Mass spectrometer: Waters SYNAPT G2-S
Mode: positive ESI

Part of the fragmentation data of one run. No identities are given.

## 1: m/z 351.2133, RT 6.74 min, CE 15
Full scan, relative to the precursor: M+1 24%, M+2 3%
big peaks (30-100%) at m/z 351.2115 / 351.2178.
mid-size peaks (10-30%) at m/z 239.0292.
small peaks (0-10%) at m/z 56.9643 / 117.0691 / 117.0931 / 146.0965 / 175.1132 / 176.0538 / 177.1281 / 243.0647 / 248.1634 / 254.1206 / 274.0636 / 275.1298 / 309.1072 / 318.2333 / 333.2139.

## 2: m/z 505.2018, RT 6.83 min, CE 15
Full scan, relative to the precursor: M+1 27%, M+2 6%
big peaks (30-100%) at m/z 151.0402 / 245.0967 / 245.1633 / 248.2048 / 260.0434 / 285.1176 / 286.0271 / 327.1884 / 329.1681 / 330.1725 / 336.1118 / 342.1160 / 390.0933 / 435.1031 / 460.2429 / 489.2439 / 490.2779 / 494.2619.

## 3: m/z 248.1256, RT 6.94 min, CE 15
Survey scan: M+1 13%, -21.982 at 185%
big peaks (30-100%) at m/z 70.0735 / 93.0311 / 117.0590 / 121.0973 / 121.1018 / 128.0612 / 146.0940 / 147.1154 / 149.9103 / 150.0919 / 154.0644 / 165.0707 / 166.1722 / 187.1266 / 189.0484 / 192.1029 / 233.0254 / 233.0799.

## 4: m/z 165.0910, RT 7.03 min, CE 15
big peaks (30-100%) at m/z 84.9597 / 108.0878 / 127.0538 / 148.1201 / 152.0619.
mid-size peaks (10-30%) at m/z 69.9441 / 84.9574 / 115.0532 / 135.0952 / 139.0525 / 140.0475 / 152.0468 / 161.0836.

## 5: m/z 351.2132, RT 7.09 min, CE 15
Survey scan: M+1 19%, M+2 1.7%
big peaks (30-100%) at m/z 351.2148.
small peaks (0-10%) at m/z 85.0290 / 87.0602 / 105.0725 / 119.0870 / 142.0816 / 145.1020 / 161.1202 / 165.0723 / 180.0789 / 185.1316 / 202.0573 / 206.1537 / 225.1664 / 250.1099 / 281.1862 / 310.0376 / 311.2263.

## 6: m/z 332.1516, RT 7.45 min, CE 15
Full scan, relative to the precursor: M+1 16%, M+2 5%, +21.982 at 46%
big peaks (30-100%) at m/z 165.1267 / 183.9884.
mid-size peaks (10-30%) at m/z 91.0539 / 166.1308.
small peaks (0-10%) at m/z 110.0685 / 128.0636 / 138.1015 / 152.9188 / 159.0911 / 160.8669 / 177.1284 / 186.1297 / 225.0932 / 232.8702 / 246.1261 / 248.9806 / 313.0471 / 316.0923.

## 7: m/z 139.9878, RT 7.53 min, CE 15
big peaks (30-100%) at m/z 77.9464 / 115.0595 / 115.0774 / 121.0412.
mid-size peaks (10-30%) at m/z 98.9610 / 128.0643.

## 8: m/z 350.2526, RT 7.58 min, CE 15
big peaks (30-100%) at m/z 174.0657.
mid-size peaks (10-30%) at m/z 87.0637 / 105.0705 / 115.0924 / 171.1189.
small peaks (0-10%) at m/z 87.0275 / 106.0738 / 116.0965 / 133.0840 / 137.0957 / 143.0850 / 143.0902 / 193.1297 / 257.1533 / 265.2702 / 283.9931 / 320.2115 / 331.8497.

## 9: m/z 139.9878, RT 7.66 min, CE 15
big peaks (30-100%) at m/z 98.9597 / 115.0535.
mid-size peaks (10-30%) at m/z 99.0914 / 100.9548.

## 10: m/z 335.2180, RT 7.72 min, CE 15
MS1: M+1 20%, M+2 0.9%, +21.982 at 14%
big peaks (30-100%) at m/z 94.0660 / 115.0572 / 160.0743 / 167.0819 / 179.0882 / 182.9397 / 185.0845 / 193.1241 / 202.1673 / 207.1588 / 225.0908 / 231.8629 / 264.1501 / 275.1233 / 277.9808 / 292.0513 / 318.2364 / 320.8116.

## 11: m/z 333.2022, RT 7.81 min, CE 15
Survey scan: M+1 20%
big peaks (30-100%) at m/z 84.9607 / 133.1523 / 135.0845 / 136.8816 / 147.0823 / 166.0876 / 168.9324 / 189.0910 / 199.0701 / 208.1289 / 209.0933 / 231.8577 / 235.1333 / 236.8770 / 239.1353 / 249.8764 / 319.2419 / 328.0236.

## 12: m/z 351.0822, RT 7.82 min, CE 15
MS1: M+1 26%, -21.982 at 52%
big peaks (30-100%) at m/z 91.0216 / 115.0930 / 121.1066 / 133.1017 / 139.0414 / 141.0709 / 155.0833 / 161.0787 / 177.8798 / 197.0708 / 215.0176 / 227.8683 / 239.1402 / 252.8747 / 254.0517 / 254.8667 / 269.0463 / 283.2073.
